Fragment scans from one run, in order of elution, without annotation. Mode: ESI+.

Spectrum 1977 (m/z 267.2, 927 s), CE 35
  m/z (Th)  intensity
     250.2        100
     249.1         26
     251.2         16

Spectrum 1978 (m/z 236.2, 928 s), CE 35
  m/z (Th)  intensity
      86.1        100
      87.2          6
     218.1          3

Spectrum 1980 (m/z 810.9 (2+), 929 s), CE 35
  m/z (Th)  intensity
     680.1        100
     737.1         94
     736.4         86
     722.7         32
    1164.6         32
     666.1         25
    1065.6         21
     788.0         20
    1165.6         18
    1221.6         16
    1222.6         13
     793.3         13
     738.1         12
     789.0         10
     680.9          9
     667.1          9
     681.6          7
    1066.5          7

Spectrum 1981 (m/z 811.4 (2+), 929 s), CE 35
  m/z (Th)  intensity
     737.1        100
     736.4         96
     679.9         63
     680.6         50
    1164.6         35
     666.1         28
     788.2         26
     722.7         20
    1165.6         18
    1221.6         15
    1065.6         13
     793.8         11
     994.5         11
     727.8         10
     723.5         10
    1222.7          9
     681.6          9
     738.0          7

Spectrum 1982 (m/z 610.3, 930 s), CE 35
  m/z (Th)  intensity
     397.3        100
     448.2         91
     398.3         22
     449.3         20
     577.3         20
     195.2         16
     365.2         13
     436.2         12
     236.2          8
     578.4          8
     368.3          7
     366.3          5
     437.2          5
     450.3          4
     174.1          4
     399.4          4
     592.4          3
     591.5          3

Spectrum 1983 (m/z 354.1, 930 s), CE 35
  m/z (Th)  intensity
     162.1        100
     163.1          3

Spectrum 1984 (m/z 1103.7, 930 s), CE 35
  m/z (Th)  intensity
     665.3        100
    1043.5         37
     666.3         37
    1083.7         23
    1044.4         22
     892.5         20
     647.3         18
    1084.6         17
     485.4         15
     607.3         11
     486.4         11
     893.6          9
     648.4          8
     504.3          7
     667.5          7
     891.5          6
     608.5          6
    1045.4          6

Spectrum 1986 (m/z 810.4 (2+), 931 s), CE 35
  m/z (Th)  intensity
     737.0        100
     736.4         99
     679.9         68
     680.6         43
    1164.6         37
     788.1         26
     666.6         24
     722.6         24
    1165.6         22
     665.8         20
    1221.6         18
     793.7         13
    1065.6         13
    1222.7         11
     681.5          9
     789.1          9
    1166.6          8
     738.1          8

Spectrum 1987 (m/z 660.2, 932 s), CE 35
  m/z (Th)  intensity
     264.1        100
     585.1         51
     393.1         43
     531.1         42
     468.2         20
     321.2         17
     339.1         15
     265.1         13
     642.3         13
     236.1         10
     586.3          9
     207.0          9
     297.0          7
     394.1          7
     428.1          6
     532.2          5
     322.1          5
     469.2          5

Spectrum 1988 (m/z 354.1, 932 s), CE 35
  m/z (Th)  intensity
     162.1        100
     163.1          4

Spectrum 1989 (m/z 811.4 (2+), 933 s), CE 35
  m/z (Th)  intensity
     736.6        100
     680.1         52
     788.1         17
     737.5         15
    1164.5         15
     666.1         13
    1165.6         12
     722.6         11
     681.1          9
    1221.7          8
    1065.5          8
     793.1          7
     789.1          7
     727.6          6
     738.2          6
    1222.6          6
    1066.6          5
     994.4          5

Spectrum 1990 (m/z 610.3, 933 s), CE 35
  m/z (Th)  intensity
     397.3        100
     448.3         99
     398.3         24
     449.3         22
     577.3         21
     365.2         17
     195.1         17
     436.2         13
     368.3         12
     578.3         10
     396.5          9
     236.4          8
     399.4          6
     592.3          6
     366.3          5
     434.3          4
     450.4          4
     591.4          3

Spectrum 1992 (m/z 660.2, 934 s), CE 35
  m/z (Th)  intensity
     264.0        100
     585.2         48
     531.0         40
     393.1         31
     468.1         18
     586.3         13
     265.1         13
     236.0         11
     339.1          9
     207.1          9
     642.1          9
     643.2          7
     513.2          6
     297.1          5
     208.2          5
     532.2          5
     394.1          5
     365.2          4

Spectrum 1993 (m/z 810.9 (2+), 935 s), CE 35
  m/z (Th)  intensity
     736.6        100
     680.6         38
     679.9         29
     722.7         19
     737.6         19
    1164.6         15
     666.1         14
     788.7         11
     788.0         10
    1165.6          9
    1221.7          9
    1065.6          8
     667.1          6
    1222.7          6
     727.7          6
     994.7          5
    1066.6          5
     793.5          4

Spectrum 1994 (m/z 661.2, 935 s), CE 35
  m/z (Th)  intensity
     264.0        100
     531.1         46
     585.2         45
     393.1         32
     468.1         18
     339.0         13
     265.1         13
     586.2         12
     236.1         10
     532.0          8
     513.2          6
     642.2          5
     347.3          5
     207.0          4
     297.2          4
     365.1          4
     322.1          4
     266.1          4

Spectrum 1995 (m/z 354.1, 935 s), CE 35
  m/z (Th)  intensity
     162.1        100
     163.1         13

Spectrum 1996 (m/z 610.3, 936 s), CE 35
  m/z (Th)  intensity
     397.3        100
     448.2        100
     577.3         23
     398.3         22
     449.3         22
     195.1         16
     436.2         14
     365.3         13
     578.4          9
     236.2          9
     368.4          8
     366.2          6
     303.1          6
     592.3          5
     450.3          5
     395.4          4
     174.2          3
     593.2          3

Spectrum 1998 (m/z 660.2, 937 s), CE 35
  m/z (Th)  intensity
     264.1        100
     585.2         47
     531.1         36
     393.1         30
     468.1         16
     265.1         13
     586.3         13
     339.0         11
     236.1         10
     207.1         10
     642.1          7
     643.2          6
     532.2          6
     208.2          6
     394.2          6
     347.1          5
     513.1          5
     365.1          5

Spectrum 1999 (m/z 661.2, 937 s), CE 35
  m/z (Th)  intensity
     264.1        100
     585.2         48
     531.1         47
     393.1         34
     468.1         18
     265.2         13
     586.2         11
     532.1          9
     236.0          9
     339.1          8
     394.1          8
     642.2          7
     207.2          7
     513.1          5
     643.3          5
     405.0          5
     208.1          4
     274.2          4

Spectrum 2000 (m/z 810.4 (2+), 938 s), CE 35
  m/z (Th)  intensity
     736.6        100
     680.6         34
     679.8         32
     722.6         19
     788.2         19
    1164.6         18
     737.6         17
     666.2         15
    1165.6         11
    1221.7          8
     793.4          7
    1222.6          7
    1065.5          7
     727.7          6
    1066.6          5
     723.6          4
     667.0          4
     994.7          4

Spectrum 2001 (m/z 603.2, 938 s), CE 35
  m/z (Th)  intensity
     297.1        100
     411.2         93
     585.2         53
     279.1         22
     298.2         20
     412.3         17
     586.3         15
     251.2         10
     557.4          5
     323.1          5
     280.2          5
     429.1          4
     539.5          4
     394.3          3
     192.3          3
     592.5          3
     507.3          3
     583.3          3

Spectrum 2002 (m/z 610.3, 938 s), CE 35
  m/z (Th)  intensity
     397.3        100
     448.3         98
     577.3         26
     449.3         25
     398.3         23
     436.2         16
     365.2         14
     368.3         14
     195.1         14
     236.3          9
     396.6          9
     578.4          8
     592.4          6
     366.4          6
     591.2          5
     303.1          5
     450.3          4
     348.2          3

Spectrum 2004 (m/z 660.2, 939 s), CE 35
  m/z (Th)  intensity
     264.1        100
     585.2         53
     531.1         43
     393.1         32
     468.2         18
     586.2         12
     265.1         12
     339.1         12
     236.1         10
     207.1          9
     532.1          9
     642.3          6
     643.3          5
     208.1          5
     297.2          5
     428.3          5
     394.3          5
     274.2          4

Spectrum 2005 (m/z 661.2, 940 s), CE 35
  m/z (Th)  intensity
     264.0        100
     585.3         48
     531.1         48
     393.0         31
     468.1         17
     265.1         15
     339.0         13
     586.2         12
     532.1         10
     236.1          9
     207.1          7
     394.1          6
     642.3          6
     643.3          5
     297.2          5
     587.4          5
     428.1          5
     266.2          4

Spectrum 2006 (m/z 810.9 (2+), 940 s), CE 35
  m/z (Th)  intensity
     737.2        100
     736.4         83
     679.9         55
     680.5         46
    1164.6         27
     666.1         25
    1165.6         23
     788.1         23
     722.7         23
     793.5         14
    1065.6         12
    1222.7         11
    1221.6         11
     789.2          8
    1066.6          8
     994.5          8
     723.5          8
     727.7          7

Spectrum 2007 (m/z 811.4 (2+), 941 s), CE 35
  m/z (Th)  intensity
     736.6        100
     680.1         55
     737.7         25
    1164.6         18
     722.6         16
    1165.6         13
     681.1         11
     788.6         11
     787.8         10
     666.6          9
    1221.7          9
    1065.5          8
     793.6          8
     665.9          7
    1222.7          5
    1066.6          5
     994.5          4
     727.8          4

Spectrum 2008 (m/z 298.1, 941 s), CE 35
  m/z (Th)  intensity
     136.1        100
     137.1          7
     163.1          6

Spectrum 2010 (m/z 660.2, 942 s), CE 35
  m/z (Th)  intensity
     264.1        100
     585.2         53
     531.1         53
     393.2         36
     643.5         19
     468.2         17
     644.3         14
     265.2         14
     586.3         14
     236.1         11
     563.0         10
     207.1         10
     339.0          9
     532.2          9
     642.2          8
     394.1          7
     208.2          6
     297.3          6

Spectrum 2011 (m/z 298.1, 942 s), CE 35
  m/z (Th)  intensity
     136.1        100
     163.1          6
     137.2          6
     145.1          2

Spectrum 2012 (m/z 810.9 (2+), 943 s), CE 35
  m/z (Th)  intensity
     736.6        100
     680.1         57
    1164.6         19
     737.6         18
     722.7         15
     666.1         14
     788.2         12
     681.0         12
    1165.6         11
    1221.7         10
    1065.5          9
     994.5          6
     793.6          5
     667.0          5
    1166.6          5
    1222.8          4
    1066.6          4
     789.0          4

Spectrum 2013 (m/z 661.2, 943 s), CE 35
  m/z (Th)  intensity
     264.1        100
     643.6         56
     531.1         54
     585.2         50
     644.4         34
     393.1         33
     562.9         30
     468.2         18
     586.2         15
     207.1         13
     265.1         12
     236.1         10
     416.8          9
     339.0          9
     564.0          8
     513.4          8
     532.3          7
     293.1          7

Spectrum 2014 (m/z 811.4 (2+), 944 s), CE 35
  m/z (Th)  intensity
     736.7        100
     680.1         62
     737.7         27
    1164.6         17
    1165.6         12
     723.1         10
     681.1         10
     793.2          9
     787.9          9
     666.6          9
     788.6          8
     665.8          7
     722.4          7
     727.8          7
    1221.6          7
    1065.5          7
    1222.7          5
    1066.7          5

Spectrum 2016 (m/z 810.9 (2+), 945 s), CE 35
  m/z (Th)  intensity
     736.4        100
     737.1         91
     679.9         63
     680.6         36
    1164.6         31
     788.1         31
     665.9         21
    1165.5         19
     793.2         16
     666.7         15
     722.4         15
     723.2         14
    1222.6         13
    1221.7         12
    1065.6         12
    1066.6         12
     727.7          9
     738.1          9

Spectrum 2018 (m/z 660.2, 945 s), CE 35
  m/z (Th)  intensity
     643.6        100
     264.1         60
     644.3         48
     562.9         39
     585.3         22
     531.2         18
     497.7         17
     416.7         15
     393.0         14
     293.2         14
     564.0          9
     417.4          8
     335.8          8
     468.1          7
     207.2          6
     236.1          6
     645.2          6
     642.3          6

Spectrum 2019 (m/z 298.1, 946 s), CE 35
  m/z (Th)  intensity
     136.1        100
     137.1          6
     163.1          6

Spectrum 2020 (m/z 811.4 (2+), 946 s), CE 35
  m/z (Th)  intensity
     736.4        100
     737.1         86
     680.6         52
     679.8         49
     722.7         27
     788.2         26
    1164.6         25
     666.1         23
    1165.6         16
    1065.5         15
    1221.7         14
     793.2         10
     728.0         10
     794.0          8
     738.1          8
    1166.7          6
     994.5          6
    1066.6          6

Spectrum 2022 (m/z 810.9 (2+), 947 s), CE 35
  m/z (Th)  intensity
     680.1        100
     736.4         78
     737.1         75
    1164.6         30
     666.0         28
     788.1         22
     722.7         19
    1165.5         19
     793.1         18
     681.0         15
    1221.6         14
    1222.6         11
    1065.6          9
     789.0          9
     667.0          8
    1066.6          8
     728.2          7
     723.5          7

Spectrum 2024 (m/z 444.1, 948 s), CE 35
  m/z (Th)  intensity
     398.2        100
     252.1         70
     270.2         31
     426.2         27
     399.3         24
     253.1         10
     427.3          8
     271.3          5
     184.1          3

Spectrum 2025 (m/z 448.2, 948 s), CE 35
  m/z (Th)  intensity
     259.2        100
     301.2         61
     284.1         49
     430.3         45
     406.2         40
     319.2         30
     431.2         20
     302.2         19
     260.2         15
     407.2          9
     285.2          8
     277.2          8
     388.2          8
     320.4          5
     402.3          4
     413.1          4
     432.3          3
     385.1          2

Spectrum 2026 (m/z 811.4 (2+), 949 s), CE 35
  m/z (Th)  intensity
     736.4        100
     737.2         99
     680.1         98
    1164.7         37
     722.6         31
     666.1         29
    1165.7         21
     681.1         21
     788.7         17
     787.9         17
    1065.5         16
    1221.6         15
     793.7         13
    1222.6         13
     738.1         11
     994.5         10
     727.6          9
     667.1          8

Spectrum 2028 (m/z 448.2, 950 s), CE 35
  m/z (Th)  intensity
     259.2        100
     301.2         64
     284.2         55
     430.3         40
     406.2         37
     319.2         24
     431.2         20
     260.3         16
     302.2         16
     407.3          9
     285.3          9
     277.3          8
     388.3          8
     402.3          5
     320.3          5
     413.2          4
     432.2          3

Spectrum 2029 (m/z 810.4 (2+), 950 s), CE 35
  m/z (Th)  intensity
     736.6        100
     680.6         35
     679.8         34
     722.6         20
     666.1         18
     737.5         18
    1164.6         18
     788.5         12
     787.8         10
     793.5          9
    1221.7          9
    1165.6          7
    1065.5          7
    1222.5          6
     727.7          5
     666.9          4
     994.5          4
     681.6          4

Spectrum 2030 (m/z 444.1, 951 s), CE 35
  m/z (Th)  intensity
     398.2        100
     252.2         73
     426.2         29
     270.2         28
     399.3         20
     253.3         12
     427.2          5
     271.3          4
     184.1          2

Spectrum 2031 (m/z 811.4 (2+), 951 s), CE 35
  m/z (Th)  intensity
     737.1        100
     736.4         97
     680.6         50
     679.8         49
     722.7         31
    1164.7         31
     788.2         27
     666.1         24
    1165.6         17
    1065.5         15
    1221.6         14
     994.4         11
    1066.5         10
     727.8         10
     793.8          9
     681.5          8
     738.2          8
     793.1          8

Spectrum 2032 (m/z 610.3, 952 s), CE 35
  m/z (Th)  intensity
     397.4        100
     448.3        100
     449.3         25
     398.3         25
     577.3         21
     195.1         19
     365.3         15
     436.3         14
     368.3         10
     578.4          8
     396.5          7
     236.2          7
     366.4          5
     450.3          4
     174.2          4
     303.3          4
     592.1          4
     395.2          3

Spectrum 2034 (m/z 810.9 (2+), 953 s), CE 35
  m/z (Th)  intensity
     737.1        100
     736.4         95
     680.6         69
     679.9         64
     666.1         37
     722.7         35
     788.2         34
    1164.6         33
    1165.6         24
    1065.6         17
    1221.6         16
     793.1         15
    1222.6         14
     681.4         13
    1066.6         13
     727.7         10
     789.3          9
     994.8          8

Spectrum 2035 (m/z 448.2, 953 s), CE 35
  m/z (Th)  intensity
     259.2        100
     301.2         58
     284.2         42
     256.1         42
     406.3         42
     430.3         38
     319.1         25
     431.2         24
     302.1         19
     260.3         14
     407.3         10
     277.3          9
     285.2          8
     257.3          6
     320.3          5
     402.3          5
     413.1          5
     432.1          4

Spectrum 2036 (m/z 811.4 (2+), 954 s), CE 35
  m/z (Th)  intensity
     736.7        100
     679.9         30
     680.6         28
     666.1         20
    1164.7         16
     722.7         16
     737.7         15
     788.6         13
    1065.5         11
    1221.6          9
     787.9          9
     793.1          9
    1165.6          9
    1222.7          7
    1066.6          6
     723.6          6
     667.2          6
     994.5          5

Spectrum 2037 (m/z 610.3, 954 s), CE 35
  m/z (Th)  intensity
     397.3        100
     448.3         91
     449.4         25
     577.3         24
     398.3         23
     195.2         14
     365.2         13
     436.1         12
     368.2         10
     578.3          9
     236.2          6
     366.3          5
     395.3          4
     450.3          4
     174.1          4
     591.4          3
     592.3          3
     593.1          3

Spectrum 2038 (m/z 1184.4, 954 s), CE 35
  m/z (Th)  intensity
    1004.3        100
     712.1         69
     550.3         68
    1005.2         65
    1166.4         53
    1148.2         23
     713.2         21
     624.1         12
     891.6         11
     754.6         11
     874.3         11
    1149.3         10
     822.3          9
     462.0          9
     532.2          8
     986.2          8
     987.3          8
     916.4          7

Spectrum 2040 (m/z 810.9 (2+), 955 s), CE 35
  m/z (Th)  intensity
     736.4        100
     737.1         94
     680.1         90
    1164.5         40
     722.6         23
     681.1         21
     665.9         20
    1165.6         19
     788.7         16
     787.9         15
    1065.6         13
     666.5         13
    1221.7         12
     727.7         10
     793.3         10
    1222.6          9
     723.6          9
     308.3          8

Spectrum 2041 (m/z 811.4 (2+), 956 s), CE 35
  m/z (Th)  intensity
     736.7        100
     680.1         48
     737.5         20
    1164.6         18
    1221.6         15
     788.2         15
     722.8         15
     665.9         10
     793.3          9
    1165.6          9
     680.9          8
    1065.5          8
    1222.7          7
    1166.6          6
     666.9          6
     727.9          5
     794.4          4
     728.6          4

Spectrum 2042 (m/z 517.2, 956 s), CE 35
  m/z (Th)  intensity
     163.2        100
     325.0         53
     468.3         24
     500.3         23
     486.4         19
     501.4         10
     499.3          9
     355.1          7
     498.2          7
     444.4          6
     463.1          5
     481.3          4
     340.3          4
     442.5          4
     399.3          4
     471.5          4
     507.3          3
     443.6          3

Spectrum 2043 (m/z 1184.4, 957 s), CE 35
  m/z (Th)  intensity
    1004.4        100
     712.3         78
     550.3         54
    1166.2         51
    1005.4         29
     984.1         28
     713.1         21
     532.1         18
    1148.3         16
     985.2         16
    1149.3         14
     624.4         11
     533.2         11
     754.3         10
    1003.7          9
    1118.2          8
     966.6          7
     551.3          6

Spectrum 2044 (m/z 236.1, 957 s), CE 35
  m/z (Th)  intensity
     218.2        100
     219.2         14
     147.2         13
      86.1         11
     176.2          6
     114.1          5
     115.1          4
      89.2          3
      72.2          3

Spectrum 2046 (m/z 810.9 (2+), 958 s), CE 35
  m/z (Th)  intensity
     736.4        100
     737.1         88
     679.8         58
     680.5         45
    1164.6         37
     788.2         26
     722.7         24
     666.1         21
    1165.6         15
     793.2         14
     681.2         13
    1065.6         12
    1221.6         11
     727.8          9
     738.0          8
    1222.7          8
    1066.6          8
    1166.6          7

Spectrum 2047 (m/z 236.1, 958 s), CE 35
  m/z (Th)  intensity
     218.2        100
     219.2         14
     147.1         12
     114.1          5
     176.2          5
      86.2          5
     115.2          4
      89.2          4
      72.1          3

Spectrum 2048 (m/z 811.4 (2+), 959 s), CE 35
  m/z (Th)  intensity
     736.7        100
     680.1         46
     737.7         20
    1164.6         15
     788.1         15
     665.9         10
    1165.6         10
     681.0         10
    1221.7          8
     723.1          8
    1065.6          8
     722.4          7
     666.6          7
    1066.6          4
     793.8          4
     727.8          4
     681.6          4
    1222.6          4

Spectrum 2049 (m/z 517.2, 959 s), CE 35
  m/z (Th)  intensity
     163.1        100
     324.9         64
     354.9         16
     500.3         16
     499.4         13
     444.8         10
     468.3          8
     498.5          7
     486.2          7
     435.3          5
     467.4          4
     462.8          3
     451.6          3
     424.5          3
     323.2          3
     442.3          3
     501.3          3
     431.0          3

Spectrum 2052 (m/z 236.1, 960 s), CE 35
  m/z (Th)  intensity
     218.2        100
     219.2         16
     147.1         12
     114.1          5
     176.2          5
     115.1          4
      86.2          4
      89.2          4
      72.1          2

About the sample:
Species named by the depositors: Solanum melongena
Instrument: LTQ-FT (Thermo Fisher Scientific)
Sample: tissue: fruit; cultivar: Senryounigou; organism: Solanum melongena
Study: Comparison of metabolites among eggplant fruit tissues
